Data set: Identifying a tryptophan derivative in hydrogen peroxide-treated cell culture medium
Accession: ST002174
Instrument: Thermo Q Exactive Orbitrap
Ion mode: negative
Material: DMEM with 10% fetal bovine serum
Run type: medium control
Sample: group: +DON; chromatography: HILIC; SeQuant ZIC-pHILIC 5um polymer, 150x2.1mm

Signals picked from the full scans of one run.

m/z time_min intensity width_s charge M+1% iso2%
135.030 11.20 2.0e4 23 - - -
466.125 11.20 1.8e4 6 - - -
324.131 11.22 7.6e4 9 - - -
319.114 11.22 4.6e4 10 - - -
156.008 11.22 4.3e4 14 - - -
341.109 11.22 4.0e4 19 - - -
298.059 11.22 3.9e4 9 - - -
331.126 11.22 3.8e4 10 - - -
320.111 11.22 2.4e4 5 - - -
322.124 11.22 2.4e4 5 - - -
346.113 11.22 2.2e4 7 - - -
185.111 11.22 1.8e4 85 - - -
129.031 11.24 7.2e4 23 - - -
333.145 11.24 4.4e4 12 - - -
323.021 11.24 3.5e4 11 - - -
320.011 11.24 3.3e4 12 - - -
307.074 11.24 2.4e4 9 - - -
193.035 11.24 2.0e4 23 - - -
151.027 11.26 1.7e5 11 - - -
153.066 11.26 1.6e5 8 - - -
325.028 11.26 1.4e5 18 - - -
286.060 11.26 1.3e5 12 - - -
325.115 11.26 1.1e5 12 - - -
91.039 11.26 6.6e4 18 - - -
157.051 11.26 6.3e4 6 - - -
103.052 11.26 5.9e4 14 - - -
320.098 11.26 5.7e4 12 - - -
150.066 11.26 5.6e4 19 - - -
146.012 11.26 4.7e4 15 - - -
149.021 11.26 4.4e4 15 - - -
152.024 11.26 4.2e4 15 - - -
347.097 11.26 2.9e4 8 - - -
326.025 11.26 2.9e4 16 - - -
135.055 11.26 2.9e4 33 - - -
189.040 11.26 2.6e4 46 - - -
188.962 11.26 2.0e4 14 - - -
77.968 11.26 2.0e4 121 - - -
323.108 11.30 4.6e4 12 - - -
309.132 11.30 1.7e4 12 - - -
104.062 11.32 1.0e5 14 - - -
103.058 11.32 8.8e4 15 - - -
174.040 11.32 8.2e4 21 - - -
129.038 11.32 8.1e4 15 - - -
168.027 11.32 7.8e4 14 - - -
171.037 11.32 7.8e4 15 1 21 -
130.041 11.32 7.0e4 14 - - -
132.048 11.32 6.3e4 15 - - -
154.063 11.32 4.1e4 15 - - -
150.052 11.32 3.5e4 15 - - -
321.095 11.32 2.8e4 9 - - -
170.034 11.32 2.5e4 14 - - -
303.133 11.32 2.2e4 10 - - -
321.101 11.32 2.1e4 11 - - -
412.106 11.32 2.0e4 9 - - -
151.029 11.35 1.8e5 8 - - -
332.122 11.35 7.6e4 11 1 29 -
335.126 11.35 5.2e4 11 - - -
207.020 11.35 5.0e4 14 - - -
191.042 11.35 4.9e4 12 - - -
149.023 11.35 4.8e4 8 - - -
326.112 11.35 4.8e4 11 - - -
146.014 11.35 4.7e4 8 - - -
147.044 11.35 4.4e4 12 - - -
152.026 11.35 4.1e4 8 - - -
150.960 11.35 3.7e4 6 - - -
330.116 11.35 2.6e4 8 - - -
169.030 11.35 2.3e4 11 - - -
213.037 11.35 2.2e4 14 - - -
189.018 11.35 1.9e4 15 - - -
356.111 11.38 6.7e4 12 - - -
329.112 11.38 6.3e4 11 - - -
96.952 11.38 4.2e4 11 - - -
151.163 11.38 4.0e4 9 - - -
191.055 11.38 3.8e4 44 - - -
243.992 11.38 3.6e4 11 - - -
136.862 11.38 3.3e4 10 - - -
245.056 11.38 2.2e4 13 - - -
91.006 11.38 2.1e4 14 - - -
182.015 11.38 1.7e4 15 - - -
168.042 11.40 1.3e5 16 - - -
93.018 11.40 5.2e4 94 - - -
123.992 11.40 3.3e4 17 - - -
243.075 11.40 3.1e4 13 - - -
218.035 11.40 3.1e4 14 - - -
226.048 11.40 2.6e4 16 - - -
95.030 11.40 2.0e4 17 - - -
167.034 11.43 9.0e4 14 - - -
343.091 11.43 5.2e4 11 - - -
228.064 11.43 4.1e4 14 - - -
98.973 11.43 2.7e4 16 - - -
191.019 11.43 1.8e4 28 - - -
139.975 11.43 1.7e4 57 - - -
539.178 11.43 1.7e4 8 - - -
280.036 11.45 1.0e5 13 - - -
427.125 11.45 8.5e4 13 - - -
180.951 11.45 5.5e4 22 - - -
322.037 11.45 3.9e4 17 - - -
266.041 11.45 3.9e4 15 - - -
178.053 11.45 3.6e4 11 - - -
365.125 11.45 3.5e4 13 - - -
